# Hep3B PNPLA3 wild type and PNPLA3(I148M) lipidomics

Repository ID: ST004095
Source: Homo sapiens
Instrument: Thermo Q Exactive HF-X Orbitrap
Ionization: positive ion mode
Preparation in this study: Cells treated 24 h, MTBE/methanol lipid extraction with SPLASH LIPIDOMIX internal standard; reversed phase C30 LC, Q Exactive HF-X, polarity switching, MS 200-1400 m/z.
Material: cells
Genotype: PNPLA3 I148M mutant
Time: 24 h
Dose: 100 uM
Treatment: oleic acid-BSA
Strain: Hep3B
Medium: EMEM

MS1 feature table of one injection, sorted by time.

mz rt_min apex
1006.8422 20.14 2.8e6
906.7159 20.14 2.6e6
651.5343 20.16 6.5e6
599.5033 20.16 5.5e6
1754.5252 20.16 4.8e6
881.7562 20.16 4.6e6
942.3019 20.16 1.7e6
237.7000 20.16 1.5e6
1704.5121 20.18 4.6e6
831.7417 20.20 4.4e6
904.7966 20.20 4.0e6
212.1885 20.20 3.2e6
869.6990 20.20 2.7e6
1635.5235 20.22 6.5e6
218.6920 20.22 3.5e6
218.6983 20.22 3.4e6
931.8115 20.22 3.1e6
218.9432 20.22 3.0e6
302.7922 20.22 2.9e6
875.2651 20.22 2.8e6
218.9485 20.22 2.8e6
212.4395 20.22 2.5e6
856.0477 20.23 5.4e6
841.5848 20.23 5.3e6
875.8675 20.23 5.3e6
883.4164 20.23 4.7e6
857.7590 20.23 4.5e6
868.2597 20.23 4.5e6
1685.4606 20.23 2.8e6
1680.3752 20.25 2.7e6
212.1938 20.26 2.7e6
214.3798 20.28 5.3e6
212.4446 20.28 1.6e6
883.7752 20.29 4.7e6
893.9363 20.29 3.3e6
1712.4868 20.29 2.2e6
214.3834 20.31 6.4e6
908.7597 20.31 4.3e6
1833.5816 20.31 3.4e6
225.1961 20.31 2.3e6
225.2021 20.31 2.0e6
225.4473 20.31 1.4e6
1807.5708 20.32 5.3e6
905.8041 20.32 2.3e6
1781.5559 20.34 4.8e6
931.8177 20.34 3.9e6
1763.5156 20.34 2.8e6
1736.4948 20.34 2.5e6
861.7712 20.34 2.4e6
718.6459 20.34 2.3e6
1693.5215 20.35 3.6e6
896.7204 20.35 3.4e6
895.7151 20.35 3.4e6
858.7606 20.35 2.5e6
1668.5100 20.35 2.2e6
1770.5565 20.35 1.9e6
658.5099 20.37 1.5e6
909.7876 20.38 5.9e6
956.8244 20.38 5.8e6
982.8396 20.38 5.1e6
947.7443 20.38 4.5e6
1026.8458 20.38 4.1e6
918.6252 20.38 3.5e6
967.8433 20.38 2.3e6
963.9054 20.38 1.8e6
231.7061 20.38 1.6e6
1788.5204 20.38 1.4e6
927.9286 20.40 4.3e6
1815.5439 20.40 3.0e6
921.7309 20.40 2.8e6
684.6118 20.40 2.5e6
231.6998 20.40 1.6e6
482.4047 20.40 1.1e6
884.7783 20.43 3.1e6
658.5959 20.43 1.7e6
1719.5379 20.44 6.3e6
944.8254 20.44 5.4e6
745.6564 20.44 4.0e6
909.7297 20.44 3.3e6
1847.5960 20.44 2.7e6
981.7884 20.44 2.5e6
991.8511 20.44 2.2e6
666.6587 20.44 2.1e6
719.6478 20.44 1.5e6
1821.5836 20.46 3.5e6
870.2395 20.46 3.2e6
631.5658 20.46 1.9e6
700.6063 20.46 1.6e6
617.5494 20.46 1.3e6
759.6721 20.46 1.2e6
918.8107 20.47 7.3e6
883.7145 20.47 3.3e6
1803.5419 20.47 2.1e6
215.6925 20.47 1.9e6
1795.5678 20.49 4.1e6
985.8815 20.49 2.7e6
215.6980 20.49 1.7e6
841.7256 20.50 6.5e6
1774.5794 20.50 5.7e6
1655.5063 20.50 5.7e6
654.5533 20.50 3.7e6
990.8507 20.50 2.7e6
893.8025 20.50 2.3e6
926.7085 20.52 2.8e6
683.6566 20.52 1.7e6
526.4313 20.52 1.6e6
1835.6010 20.53 5.8e6
274.2737 20.53 2.9e6
1885.6156 20.53 1.9e6
313.3210 20.53 1.4e6
683.6082 20.55 4.7e6
657.5923 20.55 3.1e6
614.4834 20.55 1.7e6
482.4048 20.55 1.7e6
1034.8731 20.56 7.5e6
961.8223 20.56 6.3e6
1849.6147 20.56 4.0e6
666.6017 20.56 2.5e6
1875.6339 20.56 2.4e6
302.7887 20.56 1.6e6
244.9653 20.56 1.4e6
999.7773 20.58 5.7e6
1020.8913 20.58 4.0e6
1019.8786 20.58 3.4e6
969.9559 20.58 2.9e6
723.6003 20.58 2.7e6
244.7073 20.58 2.6e6
746.6599 20.58 2.4e6
993.8616 20.58 2.3e6
988.8800 20.58 2.0e6
729.6551 20.58 2.0e6
1919.6095 20.58 1.9e6
244.7145 20.58 1.9e6
244.9583 20.58 1.5e6
704.6290 20.58 1.3e6
653.5501 20.59 7.5e6
1008.8564 20.59 6.9e6
935.8052 20.59 6.1e6
973.7626 20.59 5.2e6
238.2035 20.59 1.9e6
992.8609 20.59 1.9e6
238.2103 20.59 1.8e6
238.4545 20.59 1.8e6
1861.6148 20.61 6.9e6
994.8743 20.61 3.3e6
931.7722 20.62 5.8e6
687.6300 20.62 2.9e6
668.6160 20.62 2.4e6
663.4541 20.62 2.3e6
923.7448 20.64 6.6e6
966.8483 20.64 5.7e6
665.6545 20.64 3.1e6
225.9505 20.67 3.9e6
885.7908 20.68 7.2e6
225.6995 20.68 5.9e6
225.7064 20.68 5.2e6
225.9570 20.68 3.4e6
225.8277 20.68 3.0e6
1785.5837 20.70 4.5e6
302.7933 20.70 2.9e6
214.3818 20.71 7.5e6
339.2891 20.71 4.5e6
859.7721 20.71 3.7e6
214.3849 20.73 5.8e6
219.2021 20.73 3.4e6
219.4529 20.73 3.3e6
877.8849 20.74 7.2e6
885.4586 20.74 6.0e6
870.2485 20.74 5.9e6
219.1960 20.74 3.7e6
843.5729 20.76 6.5e6
858.0909 20.77 5.8e6
1741.5292 20.77 2.8e6
212.6979 20.77 2.5e6
1715.5108 20.79 4.1e6
1056.8932 20.79 3.2e6
212.6925 20.79 2.5e6
992.8639 20.80 5.5e6
523.4714 20.80 4.4e6
606.5482 20.80 4.3e6
1697.5543 20.82 5.8e6
580.5379 20.82 4.5e6
1030.8809 20.82 4.2e6
601.5184 20.82 4.2e6
1723.5668 20.83 6.3e6
683.6566 20.83 1.9e6
1749.5846 20.85 7.4e6
1775.5998 20.85 7.1e6
923.7443 20.85 3.6e6
668.6162 20.85 2.2e6
897.7303 20.85 2.0e6
1839.6310 20.86 7.1e6
1865.6468 20.86 4.4e6
656.5675 20.86 1.6e6
704.6297 20.86 1.5e6
933.7870 20.88 6.4e6
1001.7929 20.88 3.0e6
963.8355 20.88 2.8e6
1943.6912 20.88 2.6e6
614.4831 20.88 1.8e6
